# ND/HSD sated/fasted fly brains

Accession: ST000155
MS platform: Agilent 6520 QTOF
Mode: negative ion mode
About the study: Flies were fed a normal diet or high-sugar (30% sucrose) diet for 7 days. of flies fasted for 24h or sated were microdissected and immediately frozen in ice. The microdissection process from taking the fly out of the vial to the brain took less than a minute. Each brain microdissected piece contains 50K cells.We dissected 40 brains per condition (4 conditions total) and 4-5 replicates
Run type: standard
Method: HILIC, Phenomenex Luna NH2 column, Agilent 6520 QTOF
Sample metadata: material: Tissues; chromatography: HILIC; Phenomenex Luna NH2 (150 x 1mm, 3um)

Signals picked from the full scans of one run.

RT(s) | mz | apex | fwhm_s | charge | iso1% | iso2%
148 | 310.901 | 4.8e3 | 12 | - | - | -
148 | 261.061 | 3.0e3 | 6 | - | - | -
148 | 827.983 | 1.4e3 | 7 | - | - | -
149 | 154.946 | 4.5e4 | 14 | - | - | -
149 | 136.936 | 1.2e4 | 13 | - | - | -
149 | 292.890 | 1.2e4 | 11 | 1 | 23 | 19
149 | 174.955 | 5.5e3 | 14 | 1 | 13 | -
149 | 370.867 | 4.5e3 | 11 | 1 | 30 | -
149 | 352.857 | 4.2e3 | 11 | 1 | 29 | 29
149 | 274.879 | 2.0e3 | 11 | 1 | 23 | 16
149 | 234.923 | 1.3e3 | 15 | - | - | -
150 | 210.915 | 2.1e3 | 10 | - | - | -
151 | 156.945 | 4.0e3 | 13 | - | - | -
151 | 312.986 | 1.3e3 | 9 | - | - | -
152 | 253.020 | 1.7e3 | 15 | - | - | -
153 | 957.970 | 1.3e4 | 15 | - | - | -
153 | 1034.992 | 2.1e3 | 19 | - | - | -
153 | 940.001 | 1.5e3 | 16 | 1 | 20 | -
153 | 194.936 | 1.4e3 | 11 | - | - | -
153 | 827.989 | 1.3e3 | 14 | - | - | -
153 | 258.921 | 1.3e3 | 16 | - | - | -
153 | 998.016 | 1.3e3 | 15 | - | - | -
154 | 161.028 | 2.2e3 | 11 | - | - | -
154 | 112.985 | 1.5e3 | 22 | - | - | -
155 | 235.181 | 5.0e3 | 8 | - | - | -
155 | 285.047 | 1.9e3 | 16 | - | - | -
157 | 208.097 | 1.6e4 | 5 | - | - | -
157 | 233.154 | 1.2e4 | 4 | - | - | -
157 | 362.291 | 1.5e3 | 5 | - | - | -
160 | 194.906 | 1.3e3 | 18 | - | - | -
163 | 247.042 | 1.5e3 | 6 | - | - | -
180 | 255.088 | 2.2e3 | 21 | - | - | -
180 | 411.107 | 1.7e3 | 20 | - | - | -
180 | 375.131 | 1.4e3 | 29 | - | - | -
189 | 255.233 | 3.8e3 | 88 | - | - | -
190 | 233.924 | 1.7e3 | 117 | - | - | -
192 | 270.881 | 1.7e3 | 88 | - | - | -
203 | 171.138 | 1.5e3 | 160 | - | - | -
204 | 364.889 | 1.3e3 | 49 | - | - | -
210 | 249.026 | 1.8e3 | 10 | - | - | -
230 | 465.303 | 2.9e3 | 13 | 1 | 33 | 15
230 | 321.210 | 2.0e3 | 12 | - | - | -
231 | 421.226 | 8.1e3 | 13 | 1 | 28 | 10
231 | 351.223 | 2.0e3 | 13 | 1 | 13 | -
231 | 395.246 | 1.5e3 | 15 | - | - | -
236 | 307.194 | 2.3e3 | 13 | 1 | 21 | -
236 | 337.206 | 1.8e3 | 14 | - | - | -
238 | 377.237 | 1.8e3 | 13 | - | - | -
241 | 323.190 | 1.2e3 | 13 | - | - | -
243 | 293.179 | 5.7e3 | 15 | 1 | 18 | 8
249 | 349.205 | 5.2e3 | 15 | 1 | 22 | -
249 | 246.046 | 1.8e3 | 54 | - | - | -
249 | 279.163 | 1.6e3 | 18 | - | - | -
249 | 309.175 | 1.5e3 | 14 | - | - | -
250 | 253.081 | 1.7e3 | 11 | - | - | -
252 | 209.066 | 3.9e3 | 77 | - | - | -
252 | 339.198 | 3.1e3 | 13 | 1 | 23 | -
253 | 339.201 | 2.4e3 | 19 | 1 | 30 | -
253 | 193.054 | 1.9e3 | 105 | - | - | -
254 | 653.300 | 1.6e3 | 19 | 1 | 44 | -
254 | 283.068 | 1.5e3 | 15 | - | - | -
256 | 265.147 | 5.8e3 | 16 | 1 | 13 | -
256 | 249.031 | 1.9e3 | 11 | - | - | -
257 | 367.357 | 2.1e3 | 16 | 1 | 30 | -
260 | 245.043 | 1.8e4 | 67 | - | - | -
260 | 325.184 | 9.1e3 | 17 | 1 | 25 | -
261 | 248.972 | 6.3e3 | 140 | - | - | -
262 | 247.041 | 8.7e3 | 88 | - | - | -
262 | 59.015 | 2.2e3 | 84 | - | - | -
265 | 241.073 | 3.6e3 | 22 | 1 | 19 | -
270 | 311.168 | 6.0e3 | 17 | 1 | 24 | 11
278 | 297.154 | 2.4e3 | 14 | - | - | -
280 | 297.151 | 2.3e3 | 17 | 1 | 30 | -
287 | 311.295 | 3.3e3 | 16 | 1 | 22 | -
287 | 249.026 | 2.1e3 | 12 | - | - | -
292 | 208.934 | 5.3e3 | 388 | - | - | -
292 | 177.039 | 1.3e3 | 15 | - | - | -
295 | 156.946 | 1.5e3 | 23 | - | - | -
296 | 270.881 | 1.7e3 | 78 | - | - | -
297 | 364.888 | 1.8e3 | 86 | - | - | -
298 | 285.046 | 1.4e3 | 47 | - | - | -
300 | 208.071 | 2.0e3 | 190 | - | - | -
303 | 283.264 | 1.0e5 | 21 | 1 | 19 | 2
304 | 379.251 | 3.2e3 | 18 | 1 | 26 | 19
306 | 270.883 | 1.8e3 | 33 | - | - | -
309 | 210.924 | 3.6e3 | 202 | - | - | -
311 | 186.973 | 1.4e3 | 49 | - | - | -
313 | 251.095 | 7.8e3 | 19 | 1 | 13 | -
314 | 281.248 | 3.5e3 | 24 | - | - | -
316 | 269.248 | 5.0e3 | 24 | 1 | 19 | -
318 | 177.040 | 1.2e3 | 22 | - | - | -
324 | 351.220 | 2.2e3 | 24 | 1 | 26 | 33
326 | 255.233 | 7.0e4 | 26 | 1 | 18 | 2
333 | 253.217 | 1.5e3 | 28 | - | - | -
343 | 270.881 | 1.8e3 | 12 | - | - | -
344 | 241.217 | 5.9e3 | 34 | 1 | 20 | -
358 | 285.046 | 1.4e3 | 244 | - | - | -
359 | 313.217 | 4.6e3 | 39 | 1 | 26 | -
362 | 227.201 | 1.2e4 | 36 | 1 | 15 | -
362 | 171.138 | 1.5e3 | 48 | - | - | -
